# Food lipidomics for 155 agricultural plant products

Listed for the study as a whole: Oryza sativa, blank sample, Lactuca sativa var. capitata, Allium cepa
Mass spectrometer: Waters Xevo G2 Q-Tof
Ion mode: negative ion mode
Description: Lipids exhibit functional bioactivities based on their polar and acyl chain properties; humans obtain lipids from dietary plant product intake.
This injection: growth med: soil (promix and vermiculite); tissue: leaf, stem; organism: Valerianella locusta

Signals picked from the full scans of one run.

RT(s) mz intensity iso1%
105 261.895 3.7e2 -
105 102.947 3.6e2 -
105 194.082 2.4e2 -
105 144.882 2.2e2 -
105 669.446 2.2e2 -
106 562.327 1.9e2 -
107 561.331 4.4e2 -
107 197.809 3.8e2 -
107 837.490 1.8e2 -
108 646.129 3.8e2 -
109 221.842 6.4e2 -
109 210.949 2.2e2 -
109 210.953 2.5e2 -
110 197.806 6.0e2 -
110 158.973 5.4e2 -
110 257.821 4.0e2 -
110 839.474 3.7e2 -
110 252.998 2.2e2 -
110 261.898 3.6e2 -
110 320.714 3.5e2 -
110 513.104 2.9e2 -
110 303.939 2.7e2 -
110 263.889 2.2e2 -
110 777.494 8.2e2 -
110 297.871 2.4e2 -
111 195.812 4.2e2 -
111 223.837 2.0e2 -
111 671.470 5.1e2 -
111 162.838 3.7e2 -
111 829.456 3.1e2 -
111 322.711 4.8e2 -
111 824.489 1.9e2 -
111 823.495 1.9e2 -
111 613.231 4.7e2 35
111 378.112 2.9e2 -
111 840.481 2.9e2 -
111 134.036 1.8e2 -
112 775.458 2.0e2 -
112 134.864 2.9e2 -
112 869.491 2.1e2 -
112 791.469 4.3e2 -
112 144.881 3.8e2 -
112 777.488 2.7e2 -
112 669.455 2.6e2 -
112 793.479 5.2e2 -
112 809.488 4.5e2 -
113 250.191 5.0e2 -
113 540.336 3.2e2 -
113 810.473 2.5e2 -
113 116.928 2.4e2 -
113 856.471 3.4e2 -
113 967.577 2.1e2 -
113 158.976 8.7e2 -
113 137.008 2.9e2 -
114 695.477 3.7e2 -
114 839.496 2.3e2 -
114 124.053 3.3e2 -
115 123.050 5.7e2 -
115 452.278 5.3e2 -
115 318.717 3.0e2 -
115 794.484 2.6e2 -
115 983.567 4.5e2 -
115 162.839 4.4e2 -
115 540.333 3.4e2 -
115 351.080 2.1e2 -
116 359.881 2.0e2 -
116 177.900 1.8e2 -
116 257.822 5.8e2 -
116 671.470 4.3e2 -
116 515.129 3.5e2 -
116 809.475 3.1e2 -
117 223.841 2.8e2 -
117 197.807 5.3e2 -
117 518.331 5.1e2 -
117 210.952 2.1e2 -
118 353.084 5.6e2 -
118 517.317 5.5e2 -
118 261.892 4.6e2 -
118 320.716 3.8e2 -
118 263.890 3.5e2 -
118 197.811 3.8e2 -
118 324.713 2.9e2 -
119 476.125 2.4e2 -
119 319.774 3.2e2 -
120 144.885 4.5e2 -
120 123.054 2.1e2 -
120 517.324 4.8e2 -
120 341.051 2.1e2 -
120 200.864 1.9e2 -
120 195.811 5.5e2 -
121 659.404 3.4e2 -
121 261.896 3.3e2 -
121 144.881 2.7e2 -
121 737.423 5.2e2 -
121 353.084 3.3e2 -
122 659.429 6.6e2 -
122 257.823 4.5e2 -
122 320.724 3.2e2 -
122 319.774 2.3e2 -
122 199.806 2.4e2 -
122 191.058 2.3e2 -
122 259.818 2.2e2 -
123 187.941 2.0e2 -
123 322.713 6.6e2 -
123 515.122 3.2e2 -
123 696.482 2.2e2 -
123 810.506 5.0e2 -
123 299.866 2.6e2 -
123 144.922 1.8e2 -
123 840.477 3.3e2 -
123 297.872 2.7e2 -
124 320.718 4.0e2 -
124 672.456 2.1e2 -
124 136.050 4.1e2 -
124 739.427 2.2e2 -
124 671.467 5.4e2 -
124 144.884 2.6e2 -
124 195.811 7.0e2 -
124 655.216 3.1e2 -
125 737.418 4.9e2 -
125 810.493 3.4e2 46
125 101.937 3.0e2 -
125 225.798 2.0e2 -
125 672.468 2.1e2 -
125 148.049 1.9e2 -
125 257.818 8.1e2 -
125 351.077 2.8e2 -
125 669.439 2.4e2 -
126 837.482 2.6e2 -
126 744.459 4.6e2 -
126 197.809 7.1e2 -
126 263.890 2.7e2 -
127 927.497 4.6e2 -
127 102.948 3.9e2 -
127 101.933 3.5e2 -
127 657.400 2.4e2 60
127 754.429 1.8e2 -
128 805.508 6.3e2 -
128 303.944 3.2e2 -
128 671.473 3.9e2 -
128 353.088 3.2e2 -
128 821.509 6.2e2 -
128 695.467 4.6e2 -
128 199.802 3.6e2 -
128 866.505 2.6e2 -
128 675.414 2.4e2 -
128 678.374 2.0e2 -
129 656.395 7.4e2 -
129 675.256 5.8e2 -
129 551.360 4.9e2 -
129 842.498 3.1e2 -
129 803.504 2.8e2 46
129 627.366 5.7e2 -
130 725.355 2.5e2 -
130 873.483 1.9e2 -
130 678.359 3.2e2 -
130 671.461 3.0e2 -
130 182.838 2.5e2 -
132 401.088 3.4e2 -
132 134.036 2.6e2 -
132 869.481 2.4e2 -
132 652.387 2.0e2 -
132 602.345 2.9e2 -
132 351.071 2.8e2 -
132 303.937 2.3e2 -
133 162.843 3.2e2 -
133 210.946 2.3e2 -
133 662.338 5.3e2 -
133 322.710 2.6e2 -
134 255.824 5.1e2 -
134 671.475 4.3e2 -
134 824.488 3.7e2 -
134 749.487 2.9e2 -
134 320.718 4.0e2 -
134 123.058 1.8e2 -
135 223.836 3.4e2 -
135 687.376 2.2e2 -
135 187.861 2.1e2 -
135 261.892 4.4e2 -
135 353.094 3.8e2 -
135 144.883 3.0e2 -
135 118.926 2.2e2 -
135 322.715 4.1e2 -
135 144.925 3.6e2 -
136 197.808 6.6e2 -
136 671.462 3.8e2 -
136 693.448 1.9e2 -
136 271.224 3.2e2 -
136 1014.576 2.5e2 -
136 695.464 5.0e2 -
136 297.869 1.9e2 -
136 493.295 2.3e2 -
137 661.434 7.8e2 -
137 257.822 4.2e2 -
137 812.509 3.6e2 -
137 101.934 3.1e2 -
137 132.866 2.9e2 -
137 106.040 1.9e2 -
137 144.879 1.9e2 -
137 255.821 4.2e2 -
